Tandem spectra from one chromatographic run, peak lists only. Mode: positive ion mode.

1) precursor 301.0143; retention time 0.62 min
105.0674=7%
153.0581=5%
164.9198=4%
173.0080=4%
177.0529=8%
178.0441=6%
185.0688=4%
186.0683=5%
186.0951=18%
188.0560=4%
204.0382=5%
205.0329=4%
215.0175=4%
220.9689=4%
221.0587=100%
222.0692=7%
223.0569=19%
239.0782=4%
241.0325=5%
257.0747=4%
267.1843=5%
285.1999=6%
290.9146=6%
299.1105=4%
301.0122=29%

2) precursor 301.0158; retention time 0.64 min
185.0803=9%
186.0902=17%
221.0553=100%
222.0637=18%
223.0556=4%
301.0170=7%

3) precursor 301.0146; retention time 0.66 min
113.0725=4%
123.0837=5%
136.0631=4%
142.0542=5%
170.0653=5%
185.0810=14%
186.0871=24%
187.0919=8%
207.1416=4%
219.0441=8%
221.0575=100%
222.0583=11%
223.0554=24%
232.0842=4%
232.9980=6%
299.1474=4%
301.0150=38%

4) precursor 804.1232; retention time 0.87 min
183.0983=100%
184.1046=11%
235.0885=4%
468.0219=4%
518.2997=4%
644.0089=10%

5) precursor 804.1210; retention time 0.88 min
143.0008=5%
183.0977=100%
184.0995=11%
301.0751=5%
435.9672=5%
453.9211=7%
622.0354=5%
644.0095=17%
657.1286=5%
683.0597=6%
712.3936=5%

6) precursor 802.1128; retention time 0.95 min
181.0849=52%
182.0831=12%
183.0974=100%
184.0997=8%
278.8885=5%
317.9497=7%
383.0667=5%
396.9750=5%
422.0276=5%
436.0550=5%
462.0507=5%
472.0668=5%
475.4243=5%
509.0166=5%
530.0311=5%
551.0503=5%
603.0604=5%
604.9017=7%
612.0585=8%
621.9569=5%
622.0353=16%
642.9538=5%
644.6542=5%
646.0361=5%
687.5107=5%
694.7874=7%
725.9704=7%
739.9663=5%

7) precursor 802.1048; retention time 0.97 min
157.0101=7%
181.0815=100%
183.0406=6%
183.0979=63%
242.0530=7%
265.0703=6%
317.9106=7%
353.1027=10%
367.7296=7%
400.0511=8%
414.0057=17%
419.9222=8%
430.1275=7%
448.9105=6%
476.0126=8%
483.3648=8%
530.9389=6%
582.7740=7%
586.0250=7%
593.3908=12%
622.5069=11%
643.9974=18%
645.0256=15%
660.2255=9%
668.9175=7%
673.0300=11%
696.8704=6%
702.4511=6%

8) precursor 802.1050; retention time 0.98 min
181.0812=100%
182.0840=34%
183.0980=60%
284.1733=6%
298.8759=8%
308.0709=9%
356.0677=6%
370.8793=8%
376.0290=6%
383.0985=7%
399.1845=10%
424.1147=10%
435.9750=6%
453.7271=8%
458.9906=9%
463.9373=7%
468.9907=7%
500.9674=9%
527.0919=7%
528.0529=6%
579.9858=7%
603.0117=6%
604.4699=9%
644.0110=25%
645.0206=8%
706.9736=6%
726.8724=8%
762.9341=7%

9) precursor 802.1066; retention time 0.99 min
181.0840=100%
182.0886=9%
183.0982=32%
195.1024=4%
329.9775=5%
383.9928=5%
393.9777=4%
429.4109=5%
536.9625=4%
644.0031=12%
672.5170=5%
728.1701=5%
731.4377=4%

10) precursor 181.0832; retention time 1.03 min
100.9893=5%
112.9534=6%
113.9636=15%
138.0905=8%
159.9696=9%
163.0795=9%
165.0964=8%
177.9741=6%
181.0856=100%

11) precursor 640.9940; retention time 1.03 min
169.9596=22%
177.9604=24%
184.9453=26%
229.9220=20%
238.8749=29%
242.9023=23%
261.0667=31%
283.2126=40%
298.0446=36%
317.0628=22%
328.0413=21%
330.1269=35%
392.9669=20%
443.4849=37%
456.0029=27%
468.9898=30%
483.5259=23%
485.9920=44%
495.5912=35%
513.4818=29%
513.5622=27%
551.4359=33%
555.2518=27%
570.5555=36%
582.0110=23%
601.9648=21%
603.0034=23%
640.9957=100%

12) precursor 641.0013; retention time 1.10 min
120.9886=28%
186.9594=28%
224.9562=38%
230.0424=26%
262.9135=24%
284.1141=27%
329.9699=29%
341.0016=22%
342.9235=22%
367.9493=49%
392.9174=21%
414.4854=29%
417.9699=44%
436.9462=22%
448.4798=37%
457.9954=38%
514.8165=26%
540.0281=22%
563.0142=41%
602.0261=100%
609.3176=28%
613.0267=23%
622.0215=35%

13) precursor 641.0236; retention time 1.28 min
255.0534=21%
268.9291=27%
273.0667=32%
317.1324=32%
338.8330=21%
419.9470=31%
432.9736=36%
453.9114=30%
466.8901=29%
470.9226=34%
481.9208=48%
508.0772=42%
528.8803=21%
537.0861=34%
538.1785=25%
547.9202=29%
558.0807=35%
562.0131=31%
566.4352=39%
582.0143=23%
601.9269=21%
602.0168=100%
602.8737=21%

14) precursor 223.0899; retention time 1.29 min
162.9845=8%
171.0628=6%
188.7964=4%
196.0700=8%
204.0774=6%
204.9567=6%
210.9635=6%
211.0702=9%
216.9301=5%
217.0298=6%
219.9496=6%
223.0935=100%

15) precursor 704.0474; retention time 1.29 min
118.9706=4%
153.9915=5%
189.0709=4%
283.0074=7%
344.9504=5%
355.0537=5%
361.1178=5%
364.2851=4%
390.9275=4%
391.4070=7%
422.8761=5%
428.9590=5%
430.9171=5%
441.0331=5%
475.1130=5%
478.0186=6%
522.9293=4%
540.9966=5%
600.8610=4%
602.0212=4%
621.9863=4%
622.0391=7%
639.9866=5%
644.0095=100%
644.6432=5%
644.9426=4%
645.0135=26%
702.3310=5%

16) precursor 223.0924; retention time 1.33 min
159.1161=4%
175.0737=8%
181.0547=5%
181.1247=4%
183.0058=6%
188.9727=4%
197.0959=6%
199.9926=5%
200.9654=7%
202.9660=6%
207.0251=6%
219.0561=4%
223.0954=100%

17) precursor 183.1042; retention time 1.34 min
93.0630=20%
95.0869=25%
106.9447=21%
113.9613=17%
114.9642=23%
125.0547=28%
129.0368=27%
137.0603=18%
137.0960=69%
139.0778=22%
140.9870=32%
141.9580=50%
147.0844=32%
154.9910=26%
159.0020=35%
159.0784=33%
159.9692=100%
161.9748=16%
165.0894=75%
165.1455=29%
166.0900=19%
169.0627=56%

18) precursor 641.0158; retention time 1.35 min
157.0658=52%
184.9637=40%
235.0180=68%
266.9816=43%
306.1070=43%
342.9162=65%
385.2870=48%
391.9712=75%
392.0512=100%
423.9463=60%
425.3041=68%
426.0151=55%
432.9919=40%
449.9910=88%
455.8930=55%
463.0967=43%
469.8944=50%
547.0140=45%
573.6071=60%
593.1517=48%
595.0189=48%
599.1710=65%
622.0452=73%

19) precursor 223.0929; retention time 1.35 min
127.0064=6%
151.0168=9%
182.9367=12%
184.0139=7%
204.1460=8%
223.0966=100%

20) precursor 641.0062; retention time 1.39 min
183.0652=38%
224.9846=44%
250.9185=31%
254.9221=52%
328.0009=23%
330.0056=23%
349.4032=46%
383.1344=25%
386.0416=31%
398.9791=25%
400.9537=23%
439.9723=37%
459.9409=22%
460.8885=22%
469.9210=22%
507.5904=23%
535.9700=21%
536.5150=30%
540.0214=22%
562.0146=27%
582.0212=33%
595.0720=21%
602.0238=37%
603.0331=27%
608.6711=21%
624.1247=30%
638.0137=28%
641.0079=100%

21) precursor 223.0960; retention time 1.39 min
101.0559=100%

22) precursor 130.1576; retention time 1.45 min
84.0433=5%
84.9590=5%
97.0069=16%
128.0564=10%
130.1575=100%

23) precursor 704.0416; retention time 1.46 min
301.8771=5%
342.3005=6%
362.0286=8%
399.0765=5%
430.8935=5%
442.9294=7%
516.6074=5%
542.2869=5%
602.0253=6%
609.5876=9%
644.0124=100%
645.0209=15%
647.5986=4%
677.9768=5%

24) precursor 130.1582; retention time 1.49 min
84.0410=10%
99.0282=9%
113.0993=5%
118.0439=11%
130.1569=100%

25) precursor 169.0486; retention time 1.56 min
81.0335=7%
107.0343=2%
109.0296=11%
124.0112=2%
126.0284=7%
127.0328=3%
127.9815=2%
141.0552=35%
142.0584=2%
147.9831=4%
151.0793=3%
153.1221=2%
160.0567=3%
169.0473=100%

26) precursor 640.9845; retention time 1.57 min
162.0514=30%
261.0612=27%
317.0159=39%
319.0802=24%
326.9924=32%
343.9877=26%
389.9392=34%
440.9876=30%
445.0458=35%
471.0975=55%
496.8734=24%
498.9781=22%
499.0205=27%
505.0117=35%
505.8884=23%
523.0032=35%
525.2038=32%
549.9778=30%
553.9164=27%
639.4757=28%
640.9912=100%

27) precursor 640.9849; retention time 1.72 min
191.0875=61%
255.9236=69%
291.9250=69%
319.1093=72%
323.9276=75%
397.4559=58%
412.1337=50%
422.0715=47%
434.8755=53%
453.0399=53%
455.9994=50%
515.9557=78%
550.9536=47%
551.9706=64%
555.9121=56%
556.0319=56%
561.0742=78%
582.0356=67%
583.0385=53%
602.0177=100%
622.0289=72%
630.9836=92%
639.2805=69%

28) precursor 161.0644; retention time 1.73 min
87.0094=9%
122.0321=6%
125.0328=10%
139.0502=15%
148.0572=7%
150.9917=5%
151.0475=8%
161.0631=100%

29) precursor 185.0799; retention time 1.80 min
75.0431=5%
100.9548=8%
110.0262=9%
125.0571=4%
133.0336=6%
139.0494=6%
140.0442=4%
145.9256=5%
148.0409=7%
151.0371=5%
153.0558=13%
154.0603=12%
157.0848=4%
161.9385=8%
166.0747=5%
166.1673=5%
167.1101=4%
171.0659=6%
177.0129=6%
179.9578=4%
181.9517=6%
185.0780=100%

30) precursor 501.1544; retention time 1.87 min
95.0205=7%
150.0889=7%
195.0730=8%
196.1026=8%
209.0525=7%
218.9754=6%
235.0105=6%
259.0602=8%
261.0428=6%
265.0100=8%
272.1345=8%
283.1504=7%
292.0833=8%
347.1296=6%
358.2138=9%
383.1742=9%
393.0174=6%
399.0440=13%
426.6798=9%
431.5208=7%
439.7670=10%
441.1105=8%
441.1411=8%
457.9809=7%
461.5655=7%
493.1484=7%
497.0268=8%
501.1553=100%
